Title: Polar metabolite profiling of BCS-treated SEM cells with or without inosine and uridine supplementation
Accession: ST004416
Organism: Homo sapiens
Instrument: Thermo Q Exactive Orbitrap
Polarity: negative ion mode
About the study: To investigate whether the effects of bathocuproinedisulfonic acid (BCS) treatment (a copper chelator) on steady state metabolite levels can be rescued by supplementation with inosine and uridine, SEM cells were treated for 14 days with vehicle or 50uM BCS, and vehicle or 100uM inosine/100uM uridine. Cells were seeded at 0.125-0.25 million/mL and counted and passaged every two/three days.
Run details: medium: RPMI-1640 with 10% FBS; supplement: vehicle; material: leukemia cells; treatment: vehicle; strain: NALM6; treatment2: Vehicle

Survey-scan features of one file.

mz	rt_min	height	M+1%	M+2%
169.088	1.36	3.0e4	-	-
294.982	1.36	2.5e4	-	-
135.058	1.36	2.5e4	-	-
97.041	1.38	3.3e4	-	-
237.077	1.38	3.1e4	-	-
199.992	1.38	2.6e4	-	-
149.110	1.38	2.6e4	-	-
249.150	1.38	2.5e4	-	-
253.145	1.38	2.3e4	-	-
127.053	1.39	3.4e4	-	-
440.872	1.39	2.5e4	-	-
139.977	1.41	2.3e4	-	-
150.003	1.43	4.1e4	-	-
323.169	1.43	4.0e4	-	-
197.959	1.43	3.7e4	-	-
155.073	1.45	3.3e4	-	-
227.130	1.47	2.6e4	-	-
145.088	1.49	3.0e4	-	-
309.101	1.51	3.2e4	-	-
113.062	1.51	2.7e4	-	-
239.060	1.51	2.7e4	-	-
115.008	1.51	2.6e4	-	-
708.147	1.51	2.5e4	-	-
223.029	1.51	2.5e4	-	-
138.021	1.53	7.8e5	-	-
139.010	1.53	3.5e4	-	-
94.984	1.53	3.0e4	-	-
126.906	1.53	3.0e4	-	-
185.004	1.53	2.3e4	-	-
352.322	1.55	3.7e4	-	-
164.000	1.55	2.9e4	-	-
337.184	1.57	3.4e4	-	-
215.093	1.57	2.5e4	-	-
380.906	1.59	3.0e4	-	-
133.053	1.59	2.6e4	-	-
128.012	1.59	2.4e4	-	-
138.021	1.61	7.7e5	-	-
297.917	1.63	2.5e4	-	-
270.207	1.63	2.4e4	-	-
365.975	1.65	3.0e4	-	-
139.011	1.65	3.0e4	-	-
149.110	1.65	2.4e4	-	-
790.941	1.67	7.2e4	-	-
394.938	1.67	4.5e4	-	-
148.035	1.67	3.0e4	-	-
707.144	1.71	1.0e5	-	-
338.973	1.71	5.1e4	-	-
866.512	1.73	9.3e4	-	-
535.305	1.73	5.2e4	-	-
106.042	1.75	5.9e5	-	-
819.522	1.75	4.7e5	64	-
83.025	1.75	1.8e5	-	-
482.254	1.75	1.1e5	-	-
91.030	1.75	9.9e4	-	-
791.491	1.75	8.9e4	-	-
907.537	1.75	8.4e4	-	-
814.560	1.75	8.3e4	-	-
98.509	1.75	6.9e4	-	-
797.536	1.75	6.9e4	-	-
772.524	1.75	6.8e4	-	-
743.545	1.77	1.4e5	-	-
456.274	1.77	1.3e5	-	-
860.543	1.77	1.3e5	-	-
465.305	1.77	1.0e5	-	-
910.557	1.77	9.8e4	-	-
807.506	1.77	7.8e4	-	-
484.305	1.79	8.9e5	-	-
534.302	1.79	3.1e5	-	-
724.529	1.79	1.4e5	-	-
615.026	1.79	1.4e5	-	-
818.972	1.79	1.2e5	-	-
773.538	1.81	5.9e5	-	-
870.592	1.81	3.4e5	-	-
768.553	1.81	2.1e5	-	-
818.559	1.83	1.5e6	-	-
654.304	1.83	1.5e6	39	-
786.533	1.83	8.2e5	48	-
883.539	1.83	8.0e5	66	-
810.533	1.83	4.5e5	-	-
911.568	1.83	3.0e5	-	-
846.592	1.85	1.8e6	68	-
834.531	1.85	1.1e6	-	-
747.520	1.85	1.0e6	60	-
812.548	1.85	7.0e5	-	-
269.248	1.85	4.5e5	-	-
626.273	1.85	4.1e5	-	-
776.555	1.85	3.5e5	-	-
744.557	1.85	3.1e5	-	-
122.992	1.85	3.0e5	-	-
909.554	1.85	2.2e5	-	-
835.536	1.87	1.0e6	70	-
152.986	1.87	7.6e5	-	-
864.574	1.87	7.2e5	-	-
226.006	1.87	6.2e5	-	-
268.983	1.87	4.2e5	-	-
485.992	1.87	4.0e5	-	-
857.524	1.87	3.6e5	-	-
106.996	1.87	2.9e5	-	-
819.562	1.89	7.2e5	-	-
532.033	1.89	3.7e5	-	-
122.992	1.91	6.4e5	-	-
165.042	1.91	2.7e5	-	-
861.555	1.93	1.5e6	58	-
265.148	1.93	9.8e5	-	-
284.260	1.93	6.2e5	-	-
154.985	1.93	5.0e5	-	-
760.518	1.94	1.6e6	34	-
766.545	1.94	1.4e6	-	-
168.967	1.94	1.3e6	-	-
863.570	1.94	1.3e6	-	-
844.576	1.94	7.8e5	49	-
248.080	1.94	7.1e5	-	-
763.208	1.94	6.3e5	-	-
423.233	1.94	5.7e5	-	-
422.764	1.96	1.1e6	-	-
337.013	1.96	8.8e5	-	-
365.991	1.96	8.4e5	-	-
798.253	1.96	5.3e5	-	-
742.542	1.96	5.2e5	-	-
312.291	1.96	5.1e5	-	-
253.217	1.96	5.0e5	-	-
241.218	1.96	4.4e5	-	-
842.560	1.96	3.9e5	-	-
878.977	1.98	1.6e6	40	-
105.752	1.98	1.3e6	-	-
281.249	1.98	1.2e6	-	-
124.000	1.98	1.2e6	-	-
763.565	1.98	1.2e6	-	-
185.970	1.98	1.0e6	-	-
336.012	1.98	9.9e5	-	-
722.516	1.98	9.0e5	68	-
382.998	1.98	8.9e5	-	-
108.004	1.98	7.8e5	-	-
309.985	1.98	7.5e5	-	-
332.993	1.98	7.1e5	-	-
506.978	1.98	6.9e5	-	-
94.336	1.98	5.5e5	-	-
289.024	1.98	5.3e5	-	-
269.131	1.98	5.1e5	-	-
230.995	1.98	4.4e5	-	-
94.113	2.00	1.8e6	-	-
749.192	2.00	1.4e6	56	-
318.998	2.00	1.2e6	-	-
767.547	2.00	1.2e6	-	-
426.987	2.00	1.2e6	-	-
530.035	2.00	9.0e5	-	-
366.982	2.00	7.8e5	-	-
227.017	2.00	7.4e5	-	-
391.024	2.00	4.8e5	-	-
94.337	2.00	4.1e5	-	-
107.992	2.00	3.5e5	-	-
227.998	2.00	3.4e5	-	-
151.982	2.02	1.7e6	-	-
305.019	2.02	1.2e6	-	-
122.992	2.02	1.2e6	-	-
290.990	2.02	1.2e6	-	-
94.753	2.02	1.1e6	-	-
379.199	2.02	1.0e6	-	-
735.175	2.02	1.0e6	-	-
426.999	2.02	9.9e5	-	-
135.987	2.02	9.0e5	-	-
179.018	2.02	8.0e5	-	-
321.002	2.02	7.1e5	-	-
334.001	2.02	6.8e5	-	-
229.987	2.02	6.3e5	-	-
363.978	2.02	6.3e5	-	-
379.046	2.02	6.1e5	-	-
422.950	2.02	5.8e5	-	-
447.135	2.02	5.6e5	-	-
261.996	2.02	5.4e5	-	-
106.996	2.02	5.0e5	-	-
184.961	2.02	5.0e5	-	-
225.011	2.02	4.6e5	-	-
746.514	2.02	4.6e5	-	-
288.016	2.02	4.5e5	-	-
316.011	2.02	4.4e5	-	-
182.029	2.02	4.4e5	-	-
226.108	2.02	3.4e5	-	-
212.003	2.04	1.8e6	-	-
455.971	2.04	1.2e6	-	-
251.096	2.04	1.2e6	-	-
379.039	2.04	1.2e6	-	-
848.606	2.04	1.1e6	-	-
793.547	2.04	1.1e6	55	-
210.041	2.04	1.0e6	-	-
199.171	2.04	1.0e6	-	-
353.975	2.04	7.3e5	-	-
750.549	2.04	5.5e5	-	-
257.989	2.06	1.0e6	-	-
456.964	2.06	8.8e5	-	-
352.980	2.06	7.4e5	-	-
150.016	2.06	6.9e5	-	-
379.206	2.06	6.7e5	-	-
422.772	2.06	6.6e5	-	-
764.568	2.06	4.9e5	-	-
806.596	2.06	4.7e5	-	-
270.207	2.06	4.0e5	-	-
689.155	2.06	3.2e5	-	-
379.027	2.08	1.7e6	-	-
547.963	2.08	9.7e5	-	-
